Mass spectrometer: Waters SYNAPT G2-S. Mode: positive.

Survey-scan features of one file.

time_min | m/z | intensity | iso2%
22.15 | 230.248 | 6.3e2 | -
22.19 | 341.015 | 4.7e2 | -
22.19 | 420.965 | 4.2e2 | -
22.19 | 802.253 | 3.9e2 | -
22.20 | 781.155 | 7.1e2 | -
22.24 | 460.479 | 4.4e2 | -
22.29 | 800.246 | 1.2e3 | -
22.29 | 126.023 | 6.4e2 | -
22.29 | 538.164 | 5.9e2 | -
22.31 | 802.244 | 5.1e2 | -
22.31 | 538.156 | 5.0e2 | -
22.33 | 528.513 | 4.1e2 | -
22.37 | 707.130 | 6.7e2 | -
22.56 | 706.131 | 9.7e2 | -
22.56 | 761.211 | 6.7e2 | -
22.60 | 551.631 | 9.1e2 | -
22.62 | 688.197 | 6.8e2 | -
22.64 | 762.218 | 7.9e2 | -
22.67 | 707.129 | 8.5e2 | -
22.67 | 415.036 | 4.8e2 | -
22.71 | 460.478 | 4.8e2 | -
22.72 | 124.087 | 3.9e2 | -
22.87 | 503.105 | 3.7e2 | -
22.89 | 143.039 | 3.9e2 | -
22.91 | 612.187 | 1.2e3 | -
22.91 | 212.237 | 3.9e2 | -
22.91 | 258.277 | 3.7e2 | -
22.92 | 706.139 | 5.1e2 | -
22.97 | 133.063 | 4.3e2 | -
23.14 | 420.967 | 5.3e2 | -
23.17 | 800.247 | 1.3e3 | -
23.17 | 169.133 | 3.7e2 | -
23.19 | 158.012 | 8.5e2 | -
23.19 | 363.370 | 3.7e2 | -
23.21 | 707.129 | 8.7e2 | -
23.21 | 688.191 | 5.1e2 | -
23.21 | 460.479 | 4.6e2 | -
23.21 | 322.989 | 4.1e2 | -
23.21 | 102.968 | 3.8e2 | -
23.23 | 139.914 | 5.0e2 | -
23.24 | 242.985 | 5.2e2 | -
23.24 | 104.992 | 4.5e2 | -
23.28 | 158.013 | 8.6e2 | -
23.28 | 401.215 | 4.9e2 | -
23.28 | 278.954 | 4.4e2 | 34
23.31 | 781.142 | 7.3e2 | -
23.31 | 801.236 | 5.4e2 | -
23.33 | 687.210 | 6.9e2 | -
23.33 | 360.957 | 5.9e2 | -
23.33 | 415.035 | 5.8e2 | -
23.33 | 570.598 | 5.2e2 | -
23.36 | 388.393 | 1.4e3 | -
23.36 | 530.527 | 4.2e2 | -
23.36 | 278.950 | 4.0e2 | -
23.36 | 294.929 | 3.7e2 | -
23.38 | 802.242 | 5.0e2 | -
23.38 | 708.127 | 5.0e2 | -
23.41 | 782.147 | 5.3e2 | -
23.41 | 241.986 | 4.5e2 | -
23.46 | 124.087 | 4.3e2 | -
23.60 | 688.206 | 4.2e2 | -
23.65 | 835.245 | 7.6e2 | -
23.68 | 761.218 | 1.6e3 | -
23.68 | 836.235 | 6.7e2 | -
23.68 | 538.166 | 4.7e2 | -
23.68 | 169.133 | 3.9e2 | -
23.68 | 763.215 | 3.9e2 | -
23.69 | 551.630 | 8.2e2 | -
23.75 | 762.223 | 6.7e2 | -
23.76 | 780.155 | 7.1e2 | -
23.78 | 360.957 | 4.6e2 | -
23.87 | 502.495 | 3.7e2 | -
23.90 | 278.953 | 4.5e2 | -
23.92 | 706.140 | 4.2e2 | -
23.95 | 762.215 | 7.9e2 | -
23.98 | 537.161 | 4.4e2 | -
24.03 | 278.953 | 4.1e2 | -
24.12 | 688.188 | 4.2e2 | -
24.32 | 241.270 | 6.4e2 | -
24.32 | 688.207 | 4.4e2 | -
24.33 | 706.134 | 6.1e2 | -
24.39 | 800.250 | 9.5e2 | -
24.45 | 124.087 | 5.1e2 | -
24.45 | 294.928 | 3.9e2 | -
24.48 | 181.170 | 4.0e2 | -
24.48 | 335.340 | 4.0e2 | -
24.52 | 326.373 | 4.0e2 | -
24.55 | 708.132 | 3.8e2 | -
24.57 | 537.168 | 4.6e2 | -
24.62 | 360.957 | 5.2e2 | -
24.67 | 285.337 | 5.4e2 | -
24.72 | 708.126 | 4.0e2 | -
24.75 | 614.175 | 3.9e2 | -
24.75 | 241.991 | 3.8e2 | -
